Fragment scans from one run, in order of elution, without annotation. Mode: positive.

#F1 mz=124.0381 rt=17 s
  78.0281;12
  81.0433;14
  84.0406;5
  84.9556;10
  124.0383;100

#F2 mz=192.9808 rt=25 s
  98.9759;11
  120.0836;25
  123.0435;14
  132.9552;12
  132.9911;16
  135.0339;11
  136.9536;13
  146.9965;10
  148.9759;7
  150.9680;12
  152.0524;12
  164.9850;100
  165.0131;13
  173.9562;9
  174.9356;12
  177.1270;15
  180.9596;9
  192.9823;50

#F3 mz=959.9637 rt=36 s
  80.9439;8
  175.0205;12
  299.0657;7
  480.9867;8
  485.0449;8
  543.9542;12
  623.8596;12
  643.8893;9
  647.4560;9
  666.6778;10
  674.6234;12
  695.6667;8
  707.8366;11
  752.0772;8
  760.6115;12
  781.7255;8
  922.0363;12
  959.9678;100

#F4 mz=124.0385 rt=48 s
  80.0084;7
  84.9588;12
  113.9994;11
  124.0372;100

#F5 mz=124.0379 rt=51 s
  78.0315;5
  84.9458;5
  102.9698;5
  113.0165;7
  124.0375;100

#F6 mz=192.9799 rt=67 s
  103.0525;11
  116.9812;5
  117.9537;7
  135.0419;27
  137.0094;5
  144.9601;11
  148.9754;13
  148.9933;13
  149.0090;14
  153.0526;12
  157.0629;7
  164.0299;15
  164.9851;61
  171.9829;9
  173.9820;13
  174.9768;8
  175.9404;10
  192.9801;100

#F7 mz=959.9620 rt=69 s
  251.0775;6
  339.2148;8
  430.3824;12
  581.8223;12
  586.8799;7
  610.4902;10
  716.1470;9
  720.5423;7
  774.9440;9
  799.2107;8
  847.0902;10
  848.3869;7
  915.2057;10
  915.3297;7
  926.0218;7
  955.6666;14
  957.9608;13
  959.9551;100

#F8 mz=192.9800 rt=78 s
  100.9895;8
  132.9592;31
  134.9940;8
  135.0435;8
  147.0624;6
  148.9442;9
  148.9876;23
  157.9547;13
  163.9457;8
  164.9812;52
  168.9777;10
  177.0057;7
  183.0127;5
  183.1126;12
  192.9800;100

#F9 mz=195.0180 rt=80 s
  107.0504;8
  111.0815;6
  120.0820;8
  131.0025;7
  132.9552;18
  133.0491;10
  135.0425;6
  148.9746;12
  150.9715;9
  153.9708;5
  155.9742;37
  172.9901;9
  173.9849;100
  177.9061;6
  190.0043;8
  191.9942;8
  192.1321;7
  195.0153;11

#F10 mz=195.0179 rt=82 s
  98.9771;16
  111.9829;9
  115.9693;15
  118.0822;11
  120.0814;19
  130.9626;9
  133.9273;11
  149.9995;11
  150.0567;14
  150.9651;8
  154.9426;10
  155.9765;24
  171.9880;12
  173.9863;100
  174.0911;12
  177.0098;10
  178.0189;9
  192.9758;10

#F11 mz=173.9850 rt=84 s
  115.0353;9
  116.9749;8
  129.9963;12
  131.9261;6
  131.9514;7
  132.9571;15
  148.0413;13
  149.9469;5
  150.9525;5
  150.9780;6
  155.9577;7
  155.9769;40
  173.9877;100

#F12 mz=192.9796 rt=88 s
  108.9597;12
  117.9407;13
  120.0788;13
  128.9652;11
  132.0038;16
  135.0422;20
  144.0715;11
  146.9778;23
  148.9852;31
  150.9663;32
  164.9512;12
  164.9859;70
  168.9389;11
  170.9740;14
  174.9763;12
  182.9544;23
  183.0000;13
  192.9780;100

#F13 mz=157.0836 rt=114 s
  111.9629;2
  111.9816;4
  112.0256;9
  116.9624;3
  116.9804;3
  128.9507;4
  129.9927;5
  132.9556;7
  134.9872;3
  139.9647;3
  147.0285;3
  150.9670;11
  157.0838;100

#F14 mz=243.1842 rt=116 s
  82.0349;8
  95.0846;8
  102.0903;21
  131.9711;13
  145.0490;9
  150.9628;7
  173.9939;9
  181.1207;9
  191.1378;12
  193.1408;18
  195.9762;7
  202.1047;25
  203.0048;8
  213.1306;13
  215.1531;14
  224.9706;8
  231.0896;9
  243.1842;100

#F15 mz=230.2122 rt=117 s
  84.0764;4
  90.0905;11
  97.9649;7
  130.1217;4
  147.9999;5
  156.1409;6
  164.9823;3
  169.1603;5
  171.0050;6
  187.9389;5
  191.1002;8
  203.0631;4
  206.1470;5
  218.1097;6
  224.9411;6
  230.2124;100

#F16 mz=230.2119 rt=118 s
  84.9663;8
  91.0517;6
  110.9755;6
  130.1218;22
  130.9980;5
  137.0613;5
  145.1034;5
  154.9416;4
  164.9858;6
  166.0050;10
  172.9552;5
  174.1522;7
  188.0420;4
  190.0961;5
  193.1311;7
  209.0652;4
  230.2117;100

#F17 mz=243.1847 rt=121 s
  81.0661;2
  102.0906;19
  103.0953;6
  112.0255;3
  113.9793;2
  123.1206;4
  131.0014;2
  143.0051;5
  159.9599;3
  173.9859;2
  174.9906;2
  184.1672;3
  195.0030;3
  195.9698;2
  202.9606;3
  206.0027;3
  225.1461;2
  243.1836;100

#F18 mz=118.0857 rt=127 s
  85.9425;6
  91.0543;7
  118.0844;100

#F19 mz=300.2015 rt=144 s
  85.0623;6
  99.0442;3
  119.0488;3
  123.1171;9
  143.0951;13
  145.0491;4
  147.0528;3
  159.0705;4
  169.0965;5
  193.1393;28
  202.1058;6
  202.1270;3
  216.1212;9
  230.1383;7
  245.1490;6
  250.1551;19
  283.1718;4
  300.1989;100

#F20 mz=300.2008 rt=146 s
  75.0467;7
  84.0726;7
  123.1179;15
  124.1193;10
  126.0422;7
  143.0948;14
  145.0481;10
  192.8579;11
  193.1422;30
  216.1238;40
  234.9843;6
  235.1839;7
  245.1536;9
  246.1521;12
  250.1532;18
  271.8263;10
  283.1683;6
  300.2000;100

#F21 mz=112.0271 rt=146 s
  81.0100;18
  84.0135;25
  88.9498;9
  93.0196;46
  97.0087;19
  99.0189;16
  100.9419;9
  107.0173;19
  109.0137;14
  112.0280;100

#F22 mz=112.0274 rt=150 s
  79.0399;4
  90.9466;7
  93.0190;20
  98.0058;27
  99.0034;8
  99.0190;16
  106.0134;12
  108.9567;9
  109.0145;11
  112.0273;100

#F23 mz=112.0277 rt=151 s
  79.0154;10
  82.9787;7
  84.0149;27
  88.0031;7
  88.0207;14
  93.0178;11
  96.0271;14
  100.0220;11
  106.0154;10
  112.0282;100

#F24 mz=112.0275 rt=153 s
  97.0084;18
  99.0201;13
  100.0187;8
  108.9584;6
  112.0268;100

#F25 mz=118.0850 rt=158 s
  92.9443;4
  104.0227;8
  118.0844;100

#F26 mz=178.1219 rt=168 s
  86.9748;10
  95.0857;7
  112.0241;8
  119.0472;32
  123.0391;10
  130.9971;9
  149.0118;32
  150.0124;19
  155.0276;13
  156.0262;10
  159.0151;11
  167.0148;12
  178.1238;100

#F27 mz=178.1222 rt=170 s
  130.9945;12
  137.0334;11
  149.0075;21
  159.0040;16
  167.0225;7
  175.9852;15
  178.1235;100

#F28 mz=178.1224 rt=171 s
  82.9792;8
  99.0434;8
  100.9860;17
  119.0492;4
  149.0108;28
  149.9661;11
  155.0320;28
  159.0255;8
  160.0076;11
  172.0266;8
  178.1233;100

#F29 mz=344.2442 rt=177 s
  79.0504;10
  123.1162;15
  130.1242;39
  138.9594;12
  149.0130;10
  163.1446;12
  192.1852;12
  192.2177;12
  223.9996;12
  249.0001;13
  254.1592;10
  254.9779;16
  297.9979;16
  300.0004;10
  307.0229;10
  311.2853;10
  315.1075;11
  344.2439;100

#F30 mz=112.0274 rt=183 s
  75.0439;10
  88.0236;11
  93.0184;28
  97.0064;11
  99.0183;30
  106.0295;5
  107.0242;19
  110.0174;28
  112.0278;100

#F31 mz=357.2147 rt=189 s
  84.0813;18
  115.0363;10
  116.0433;7
  123.1150;21
  143.0916;28
  157.0427;8
  162.0750;8
  176.0925;7
  198.1137;10
  199.1813;7
  202.1080;16
  216.1266;20
  217.1272;7
  246.2418;7
  250.1561;98
  272.0056;8
  306.9627;8
  357.2166;100

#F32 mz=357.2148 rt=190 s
  81.0727;8
  102.0925;6
  115.0380;5
  123.1155;15
  143.0921;19
  144.0957;4
  159.0623;15
  201.9967;4
  202.1106;12
  216.1221;19
  227.1473;5
  250.1547;56
  285.1248;7
  315.1590;5
  331.2212;7
  341.2481;5
  355.2371;7
  357.2148;100

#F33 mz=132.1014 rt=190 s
  86.0946;71
  87.0995;5
  104.0081;4
  113.9612;18
  114.0550;6
  120.0342;7
  122.0154;8
  132.0999;100

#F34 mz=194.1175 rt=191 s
  113.9655;10
  131.0171;12
  135.0445;27
  148.9516;9
  151.9538;13
  164.9847;16
  191.0216;5
  194.1200;100

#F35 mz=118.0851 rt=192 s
  93.0216;5
  102.0188;4
  108.0123;5
  118.0843;100

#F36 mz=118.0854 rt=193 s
  85.0033;5
  118.0857;100

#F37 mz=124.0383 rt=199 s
  123.0534;10
  123.9638;4
  123.9979;4
  124.0392;100
  124.0855;6

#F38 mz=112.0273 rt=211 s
  79.9929;14
  88.0225;10
  90.9469;9
  93.0195;100
  97.0215;8
  98.0065;5
  99.0166;10
  102.0252;9
  107.0189;10
  108.9372;6
  112.0271;59

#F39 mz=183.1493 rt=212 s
  85.0639;10
  97.9724;10
  113.9656;5
  121.0743;7
  125.0339;9
  131.9709;9
  141.9294;7
  141.9569;25
  152.9513;8
  156.1375;100
  157.1405;8
  159.9690;32
  160.9718;4
  166.0900;11
  167.1078;7
  174.9806;6
  183.1513;85

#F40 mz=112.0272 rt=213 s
  84.0116;12
  88.0189;19
  90.9488;8
  93.0183;34
  96.9358;12
  98.0168;9
  98.9746;9
  99.0202;17
  100.0341;10
  103.0209;13
  106.0255;14
  112.0277;100

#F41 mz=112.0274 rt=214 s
  84.0152;9
  88.0027;5
  93.0193;46
  95.0091;4
  99.0169;22
  106.0138;8
  112.0266;100

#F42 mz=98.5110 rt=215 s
  86.9994;100
  96.0134;62

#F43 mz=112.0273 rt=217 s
  78.9950;13
  84.0126;63
  85.0152;11
  88.0217;13
  89.0031;15
  93.0182;45
  94.0010;14
  97.0067;11
  98.9702;8
  99.0198;13
  100.0096;5
  106.0135;15
  107.0115;14
  112.0262;100

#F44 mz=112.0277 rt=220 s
  93.0184;21
  93.0516;7
  98.0067;8
  98.9485;5
  98.9850;7
  99.0186;28
  103.0241;8
  112.0273;100

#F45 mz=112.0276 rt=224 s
  84.0145;6
  90.0160;22
  93.0205;22
  98.0130;7
  99.0190;21
  100.0080;6
  106.0282;9
  106.9611;4
  106.9954;6
  107.0225;11
  112.0276;100

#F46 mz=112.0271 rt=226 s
  84.0111;7
  88.0232;5
  88.9507;4
  89.0124;5
  90.0067;5
  93.0194;10
  96.0055;5
  97.0281;5
  98.0179;5
  99.0210;11
  100.0119;4
  102.0236;5
  112.0282;100

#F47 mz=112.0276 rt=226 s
  75.0074;5
  84.0150;20
  90.0137;15
  93.0194;32
  97.9932;6
  99.0185;8
  102.0226;5
  103.0162;8
  106.0243;7
  109.0204;5
  112.0277;100

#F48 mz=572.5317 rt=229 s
  164.9787;14
  179.0091;12
  259.0882;14
  259.1458;10
  265.0189;11
  311.1836;11
  319.9466;14
  321.2189;10
  337.2166;14
  390.9325;10
  412.8942;11
  443.1601;10
  483.2723;15
  496.2355;10
  502.5332;13
  519.2557;12
  526.5076;100
  534.9717;11

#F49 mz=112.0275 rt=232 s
  88.0215;5
  93.0184;31
  99.0209;5
  106.0261;6
  107.0182;4
  108.9611;6
  109.0282;10
  112.0279;100

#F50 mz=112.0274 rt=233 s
  75.0377;9
  82.9788;8
  84.0134;8
  88.0029;8
  88.0226;13
  93.0179;48
  97.0293;8
  99.0156;10
  101.0107;11
  106.0300;11
  107.0240;11
  112.0277;100

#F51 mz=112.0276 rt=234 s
  75.0058;6
  79.0132;3
  84.0134;7
  88.0192;12
  88.9499;5
  90.0131;6
  93.0193;13
  97.0197;7
  100.0107;7
  102.0236;5
  103.0234;27
  107.0209;5
  112.0263;100

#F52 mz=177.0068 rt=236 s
  82.9799;51
  86.9681;28
  134.0137;31
  143.0697;35
  145.0718;32
  149.0119;91
  153.0198;41
  157.0171;53
  159.0116;34
  159.1149;36
  166.9879;26
  167.0151;31
  167.9858;24
  173.0372;35
  177.0042;100

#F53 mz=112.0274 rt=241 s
  79.0113;4
  84.0136;5
  90.0123;6
  90.9428;5
  93.0189;11
  97.0105;10
  99.0185;26
  100.0144;6
  100.9154;4
  112.0279;100

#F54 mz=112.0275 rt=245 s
  81.0090;4
  82.9768;4
  88.0216;6
  88.9493;3
  90.9477;3
  93.0213;18
  98.0097;5
  99.0176;11
  107.0218;5
  110.0105;2
  112.0269;100

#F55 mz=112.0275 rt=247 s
  84.0003;4
  84.0131;6
  93.0204;25
  94.0566;3
  98.0206;6
  99.0187;11
  105.9441;4
  106.0259;7
  107.0168;6
  108.0208;7
  112.0269;100

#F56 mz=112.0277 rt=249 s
  75.0129;7
  84.0154;5
  88.0013;6
  93.0179;19
  93.0842;3
  97.0091;7
  98.0160;4
  99.0194;20
  102.0174;7
  106.0160;5
  107.0108;4
  112.0275;100

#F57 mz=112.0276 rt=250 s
  75.0083;15
  83.9920;5
  84.0137;16
  88.0013;6
  90.0128;8
  93.0192;39
  97.0284;11
  98.9740;6
  103.0199;11
  112.0287;100

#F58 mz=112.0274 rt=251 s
  81.0077;8
  84.0164;5
  88.0044;7
  93.0204;30
  97.0094;5
  99.0198;7
  106.0131;7
  112.0277;100

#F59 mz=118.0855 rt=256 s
  110.9977;5
  118.0862;100

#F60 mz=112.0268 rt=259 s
  75.0406;3
  84.0156;5
  90.9451;8
  93.0184;16
  98.9728;9
  99.0187;4
  100.0187;4
  106.0254;13
  112.0271;100

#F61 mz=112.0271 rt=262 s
  84.0123;9
  85.0591;8
  88.0009;6
  88.0220;7
  93.0203;29
  94.0157;7
  97.0054;8
  97.0223;9
  97.9862;8
  99.0186;12
  106.0217;11
  112.0275;100

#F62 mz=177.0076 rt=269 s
  112.0265;16
  131.0019;37
  134.9726;11
  135.0048;19
  140.9910;11
  148.0745;10
  149.0111;41
  152.9260;11
  155.0264;25
  156.0324;8
  158.9580;14
  160.0061;12
  162.9712;15
  163.0349;14
  167.0247;14
  177.0067;100

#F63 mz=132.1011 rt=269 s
  86.0945;87
  87.0964;3
  88.0126;3
  97.0057;5
  99.0156;4
  102.0173;3
  112.0252;4
  118.9820;3
  119.0165;5
  122.0153;4
  132.0998;100

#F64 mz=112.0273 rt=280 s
  74.9684;10
  75.0397;6
  84.0139;9
  90.9460;9
  92.9351;6
  93.0212;34
  99.0176;28
  106.0230;9
  107.0200;9
  112.0273;100

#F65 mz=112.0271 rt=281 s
  84.0172;9
  86.9903;8
  93.0182;36
  93.8812;8
  97.0097;9
  98.0057;6
  99.0199;7
  107.0183;8
  108.0211;8
  112.0271;100

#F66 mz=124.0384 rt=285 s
  97.0736;3
  124.0389;100

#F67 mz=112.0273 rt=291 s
  89.0107;10
  93.0187;52
  97.0089;20
  97.0248;8
  99.0179;20
  112.0273;100

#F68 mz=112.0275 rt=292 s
  84.0153;25
  85.0181;9
  90.0152;8
  93.0184;28
  97.0156;8
  99.0188;44
  100.0118;12
  102.0231;5
  106.0303;10
  112.0279;100

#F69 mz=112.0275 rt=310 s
  74.9741;4
  75.0084;10
  84.0126;11
  90.0132;4
  93.0182;31
  96.0062;3
  97.0233;5
  99.0203;22
  100.0270;7
  106.0257;5
  108.0655;7
  109.0235;2
  110.0625;7
  112.0273;100

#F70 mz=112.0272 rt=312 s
  75.0429;9
  84.0155;9
  88.0213;9
  90.0137;12
  91.0260;10
  93.0179;57
  94.0628;6
  99.0205;18
  100.0302;7
  107.0232;10
  110.0246;6
  112.0271;100

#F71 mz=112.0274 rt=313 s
  75.0414;6
  88.0237;9
  93.0175;18
  98.9959;6
  99.0168;17
  100.0117;13
  100.0287;7
  112.0276;100

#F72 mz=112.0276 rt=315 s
  77.9965;9
  81.0072;9
  90.0082;8
  93.0200;11
  97.0070;6
  98.0042;6
  99.0194;7
  112.0265;100

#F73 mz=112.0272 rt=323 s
  84.0171;14
  93.0195;42
  99.0202;21
  101.0057;11
  102.0230;10
  109.0163;11
  112.0276;100

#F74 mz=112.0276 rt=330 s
  76.0436;10
  78.9989;9
  81.0057;9
  84.0148;23
  88.0231;13
  89.0121;16
  90.0136;16
  93.0183;69
  99.0186;31
  100.0101;10
  103.0206;9
  106.0154;10
  112.0286;100

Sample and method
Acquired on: maXis
Sample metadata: method: reverse phase C18, ESI positive, maXis Impact HD; run type: blank
Study: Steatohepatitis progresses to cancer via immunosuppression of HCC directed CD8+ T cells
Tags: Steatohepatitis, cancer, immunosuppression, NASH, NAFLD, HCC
